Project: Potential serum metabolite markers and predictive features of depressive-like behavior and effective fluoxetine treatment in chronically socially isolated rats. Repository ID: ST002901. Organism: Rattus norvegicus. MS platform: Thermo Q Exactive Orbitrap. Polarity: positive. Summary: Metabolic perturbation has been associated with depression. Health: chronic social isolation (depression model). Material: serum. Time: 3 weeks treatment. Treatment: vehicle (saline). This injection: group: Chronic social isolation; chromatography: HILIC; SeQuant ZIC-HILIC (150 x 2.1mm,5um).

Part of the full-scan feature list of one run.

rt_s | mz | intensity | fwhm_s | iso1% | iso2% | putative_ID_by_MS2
10 | 83.060 | 4.7e7 | 14 | 4 | - |
17 | 100.075 | 2.3e6 | 25 | - | - | C5H10NO+
21 | 83.060 | 5.4e7 | 22 | - | - |
42 | 81.045 | 4.5e6 | 25 | - | - |
53 | 429.372 | 1.9e7 | 10 | 33 | 5 | C29H49O2+
53 | 722.605 | 2.0e6 | 10 | - | - |
53 | 738.600 | 1.9e6 | 10 | - | - |
53 | 447.382 | 1.8e6 | 10 | 34 | - |
56 | 83.060 | 6.1e7 | 31 | - | - |
56 | 235.089 | 4.2e7 | 17 | - | - | C12H15N2OS+
56 | 369.350 | 2.2e7 | 10 | 28 | - | C27H45+
56 | 338.340 | 1.6e7 | 13 | - | - |
56 | 228.195 | 6.0e6 | 13 | 13 | - |
56 | 301.215 | 4.9e6 | 10 | 20 | - |
56 | 244.190 | 3.7e6 | 13 | - | - | C13H26NO3+
56 | 367.335 | 3.2e6 | 10 | 27 | - |
56 | 118.065 | 2.9e6 | 13 | - | - |
56 | 303.231 | 2.7e6 | 13 | - | - |
56 | 317.210 | 2.4e6 | 13 | - | - |
56 | 315.194 | 1.8e6 | 10 | - | - |
59 | 183.101 | 1.8e6 | 13 | - | - |
59 | 171.149 | 1.8e6 | 17 | - | - |
63 | 83.060 | 1.4e8 | 21 | - | - |
63 | 146.060 | 2.4e6 | 10 | - | - | C9H8NO+
63 | 195.122 | 1.9e6 | 17 | - | - |
63 | 74.060 | 1.8e6 | 17 | - | - |
66 | 104.107 | 1.8e6 | 14 | - | - |
70 | 254.094 | 2.3e7 | 14 | 14 | 32 |
70 | 152.107 | 9.1e6 | 14 | - | - | C9H14NO+
70 | 223.052 | 3.5e6 | 14 | - | - |
70 | 205.041 | 3.5e6 | 14 | - | - | C12H10ClO+
70 | 177.046 | 1.9e6 | 14 | 11 | 28 | C11H10Cl+
77 | 386.135 | 1.9e6 | 21 | - | - |
84 | 240.078 | 4.4e7 | 14 | 13 | 32 |
84 | 387.175 | 2.8e7 | 14 | - | - |
84 | 404.201 | 2.5e7 | 14 | 18 | - |
84 | 223.051 | 4.0e6 | 14 | - | - |
84 | 210.112 | 3.8e6 | 10 | - | - | C11H16NO3+
84 | 174.112 | 2.7e6 | 24 | - | - | C8H16NO3+
84 | 374.190 | 2.4e6 | 14 | 17 | - |
84 | 128.107 | 2.0e6 | 14 | - | - | C7H14NO+
93 | 123.055 | 1.0e8 | 13 | 7 | - | Nicotinamide, C6H6N2O [M+H]+
93 | 426.320 | 1.2e7 | 10 | - | - | C24H44NO5+
93 | 355.262 | 2.9e6 | 10 | - | - |
93 | 373.273 | 2.4e6 | 10 | - | - |
97 | 83.060 | 7.8e7 | 23 | 0 | - |
97 | 206.138 | 3.8e6 | 10 | - | - | Dexpanthenol, C9H19NO4 [M+H]+
97 | 146.060 | 3.7e6 | 13 | - | - |
97 | 219.112 | 2.7e6 | 16 | - | - | N-Acetylserotonin, C12H14N2O2 [M+H]+
97 | 251.084 | 2.2e6 | 16 | - | - |
97 | 111.055 | 2.1e6 | 16 | - | - |
100 | 81.045 | 6.1e6 | 56 | - | - | C4H5N2+
100 | 552.265 | 4.4e6 | 13 | - | - |
100 | 95.060 | 2.7e6 | 46 | - | - | C5H7N2+
106 | 386.135 | 2.8e7 | 10 | 19 | 30 |
106 | 220.117 | 1.7e7 | 10 | 9 | - | pantothenic acid, C9H17NO5 [M+H]+
106 | 121.039 | 3.1e6 | 13 | - | - | C6H5N2O+
110 | 153.066 | 5.2e7 | 13 | 7 | - |
110 | 177.065 | 2.5e7 | 13 | 10 | - |
110 | 154.049 | 9.9e6 | 13 | 7 | - | C7H8NO3+
110 | 136.039 | 3.5e6 | 13 | - | - | C7H6NO2+
113 | 166.041 | 2.7e7 | 13 | - | - |
123 | 649.474 | 1.3e7 | 13 | 45 | 10 |
123 | 185.128 | 8.0e6 | 13 | 9 | - | C9H17N2O2+
123 | 165.010 | 3.3e6 | 26 | 9 | 27 |
123 | 224.072 | 3.1e6 | 26 | 6 | 31 |
123 | 224.074 | 2.8e6 | 23 | 6 | 34 |
123 | 126.091 | 2.6e6 | 16 | - | - | C7H12NO+
123 | 408.203 | 2.5e6 | 10 | - | - |
126 | 224.083 | 4.7e8 | 26 | 13 | 33 |
126 | 207.057 | 1.2e8 | 26 | 13 | 32 | C12H12ClO+
126 | 83.060 | 8.9e7 | 36 | 5 | - |
126 | 166.041 | 5.2e7 | 19 | 10 | 32 | C9H9ClN+
126 | 125.015 | 4.8e7 | 26 | 7 | 31 | C7H6Cl+
126 | 179.062 | 3.1e7 | 26 | 12 | 32 | C11H12Cl+
126 | 206.073 | 6.9e6 | 26 | 11 | 32 |
126 | 163.030 | 4.2e6 | 26 | 11 | 28 | C10H8Cl+
126 | 189.046 | 3.5e6 | 26 | 13 | 32 | C12H10Cl+
129 | 151.061 | 2.4e6 | 10 | 13 | - | C6H7N4O+
129 | 165.046 | 2.2e6 | 26 | - | - |
129 | 298.096 | 1.8e6 | 13 | - | - | 5'-methylthioadenosine, C11H15N5O3S [M+H]+
132 | 224.092 | 2.4e6 | 23 | - | - |
142 | 254.093 | 8.6e6 | 43 | 14 | 32 | C13H17ClNO2+
142 | 84.064 | 3.8e6 | 78 | - | - |
146 | 100.075 | 2.1e6 | 36 | - | - |
149 | 267.115 | 8.4e6 | 13 | 13 | 4 | C13H19N2O2S+
156 | 81.045 | 4.8e6 | 17 | - | - |
162 | 150.058 | 1.7e7 | 13 | 5 | 4 | C5H12NO2S+
162 | 86.060 | 6.7e6 | 10 | 4 | - |
162 | 251.121 | 3.3e6 | 13 | 14 | 4 | C13H19N2OS+
165 | 402.131 | 8.4e6 | 13 | 18 | 30 |
165 | 147.076 | 2.2e6 | 13 | - | - |
165 | 649.474 | 1.8e6 | 13 | 46 | - |
169 | 170.081 | 3.9e6 | 10 | 9 | - |
169 | 400.115 | 3.4e6 | 16 | 17 | 26 |
175 | 217.118 | 4.3e6 | 13 | 9 | - | C9H17N2O4+
175 | 184.060 | 3.5e6 | 13 | - | - |
175 | 130.050 | 2.7e6 | 13 | - | - |
175 | 195.112 | 2.3e6 | 13 | - | - | C10H15N2O2+
178 | 162.058 | 4.0e7 | 10 | 6 | 4 |
182 | 166.065 | 9.7e6 | 13 | 3 | 5 |
182 | 317.061 | 3.6e6 | 13 | - | - |
188 | 83.060 | 8.0e7 | 42 | - | - |
191 | 179.062 | 2.3e7 | 22 | 11 | 30 | C11H12Cl+
191 | 238.086 | 1.0e7 | 19 | 10 | 31 |
191 | 238.089 | 7.0e6 | 22 | 15 | 45 |
191 | 163.030 | 3.9e6 | 22 | 11 | 38 | C10H8Cl+
191 | 189.046 | 3.7e6 | 22 | 13 | 25 | C12H10Cl+
191 | 238.115 | 3.5e6 | 19 | 10 | 37 |
191 | 152.026 | 3.4e6 | 19 | 10 | 34 |
191 | 165.010 | 3.2e6 | 22 | 7 | 29 |
191 | 128.062 | 2.2e6 | 19 | 11 | 11 |
191 | 238.079 | 2.2e6 | 19 | - | - |
195 | 238.099 | 1.4e9 | 19 | 14 | 32 | Ketamine, C13H16ClNO [M+H]+
195 | 125.015 | 5.2e7 | 22 | 8 | 30 | C7H6Cl+
195 | 207.057 | 5.2e7 | 22 | 12 | 32 | C12H12ClO+
195 | 166.041 | 4.5e7 | 22 | 10 | 31 | C9H9ClN+
195 | 220.088 | 1.9e7 | 26 | 13 | 32 | C13H15ClN+
195 | 239.097 | 6.3e6 | 22 | - | - |
195 | 721.210 | 3.2e6 | 16 | 41 | 76 |
195 | 241.093 | 2.4e6 | 22 | - | - |
195 | 304.299 | 2.2e6 | 13 | - | - | C21H38N+
195 | 165.046 | 2.1e6 | 26 | - | - |
201 | 83.060 | 8.4e7 | 16 | - | - |
201 | 81.045 | 5.7e6 | 52 | - | - | C4H5N2+
201 | 61.039 | 2.2e6 | 13 | - | - |
204 | 298.346 | 6.2e6 | 10 | - | - | C20H44N+
204 | 240.079 | 4.6e6 | 16 | - | - |
210 | 61.040 | 5.3e8 | 10 | 0 | - |
210 | 62.043 | 9.1e6 | 16 | - | - |
214 | 61.040 | 6.5e8 | 10 | 0 | - |
214 | 102.066 | 8.4e7 | 13 | 4 | - |
214 | 121.072 | 1.8e7 | 13 | - | - |
214 | 62.037 | 6.3e6 | 16 | - | - |
217 | 224.083 | 2.0e8 | 13 | 13 | 33 | C12H15ClNO+
217 | 207.057 | 5.2e7 | 13 | 13 | 32 | C12H12ClO+
217 | 226.158 | 1.5e7 | 13 | 18 | - |
217 | 179.062 | 1.4e7 | 13 | 11 | 32 | C11H12Cl+
217 | 206.073 | 2.4e6 | 13 | 14 | 34 |
223 | 192.174 | 5.7e6 | 13 | - | - | C13H22N+
223 | 95.060 | 2.6e6 | 29 | - | - | C5H7N2+
223 | 286.309 | 2.3e6 | 10 | - | - |
227 | 83.060 | 6.3e7 | 16 | 6 | - |
227 | 258.278 | 1.3e7 | 13 | 15 | - |
233 | 221.122 | 7.8e6 | 16 | - | - |
233 | 221.119 | 6.2e6 | 16 | - | - |
233 | 148.042 | 4.8e6 | 20 | 6 | 5 | C5H10NO2S+
233 | 477.189 | 4.0e6 | 13 | 24 | 36 |
233 | 230.247 | 2.9e6 | 13 | - | - |
233 | 254.093 | 1.8e6 | 13 | - | - |
236 | 221.110 | 1.7e9 | 13 | 12 | 5 | Xylazine, C12H16N2S [M+H]+
236 | 504.208 | 1.5e7 | 10 | - | - |
236 | 222.109 | 9.5e6 | 20 | - | - |
236 | 441.213 | 3.1e6 | 10 | - | - | C24H33N4S2+
236 | 210.104 | 3.1e6 | 13 | 10 | 31 |
236 | 164.052 | 1.9e6 | 16 | - | - |
240 | 83.060 | 7.8e7 | 23 | - | - |
240 | 133.060 | 5.3e6 | 13 | - | - |
246 | 238.099 | 7.1e8 | 13 | 14 | 32 | Ketamine, C13H16ClNO [M+H]+
246 | 125.015 | 2.7e7 | 13 | 6 | 33 | C7H6Cl+
246 | 207.057 | 2.6e7 | 13 | 13 | 30 | C12H12ClO+
246 | 166.042 | 2.5e7 | 13 | 9 | 31 | C9H9ClN+
246 | 179.062 | 1.2e7 | 13 | 13 | 33 | C11H12Cl+
246 | 220.088 | 9.4e6 | 13 | - | - | C13H15ClN+
246 | 239.097 | 3.3e6 | 13 | - | - |
246 | 222.085 | 2.7e6 | 13 | 14 | - |
246 | 163.030 | 2.1e6 | 13 | 16 | 27 | C10H8Cl+
249 | 61.040 | 1.2e7 | 23 | - | - |
249 | 192.138 | 1.1e7 | 13 | 10 | - | C12H18NO+
249 | 219.094 | 1.9e6 | 13 | - | - | C12H15N2S+
253 | 83.060 | 8.1e7 | 26 | 5 | - |
256 | 61.040 | 9.1e6 | 13 | - | - |
259 | 228.115 | 2.3e6 | 13 | 12 | 31 |
262 | 253.100 | 3.8e7 | 17 | 13 | 4 | C12H17N2O2S+
262 | 81.045 | 5.4e6 | 26 | - | - |
266 | 61.040 | 9.4e6 | 10 | - | - |
266 | 188.201 | 2.2e6 | 13 | 12 | - | C11H26NO+
272 | 61.040 | 6.5e6 | 13 | - | - |
282 | 134.060 | 3.0e7 | 23 | 8 | - |
282 | 237.105 | 2.0e7 | 13 | 11 | 1 |
282 | 61.040 | 7.7e6 | 17 | - | - |
282 | 150.127 | 2.4e6 | 13 | 11 | - | C10H16N+
289 | 139.050 | 1.1e7 | 13 | 7 | - |
292 | 84.064 | 2.5e6 | 36 | - | - |
296 | 61.040 | 6.9e6 | 26 | - | - |
299 | 136.062 | 3.3e6 | 16 | 5 | - |
302 | 334.237 | 2.8e6 | 16 | 19 | 2 | C20H32NO3+
315 | 148.042 | 3.8e6 | 53 | - | - | C5H10NO2S+
315 | 189.087 | 3.2e6 | 20 | 8 | - |
319 | 377.145 | 2.1e6 | 20 | 18 | 3 | C17H21N4O6+
325 | 100.076 | 2.6e6 | 102 | - | - |
329 | 61.040 | 5.9e6 | 53 | - | - |
342 | 163.086 | 2.2e6 | 10 | 19 | - | C9H11N2O+
345 | 426.357 | 1.3e7 | 17 | 26 | - | C25H48NO4+
345 | 428.373 | 4.0e6 | 17 | 27 | 4 |
349 | 328.138 | 1.0e7 | 20 | 16 | 2 | C15H22NO7+
349 | 182.154 | 3.1e6 | 13 | 12 | - |
349 | 191.077 | 1.9e6 | 13 | - | - |
352 | 424.341 | 7.8e6 | 17 | 26 | - | C25H46NO4+
355 | 83.060 | 9.6e7 | 13 | 5 | - |
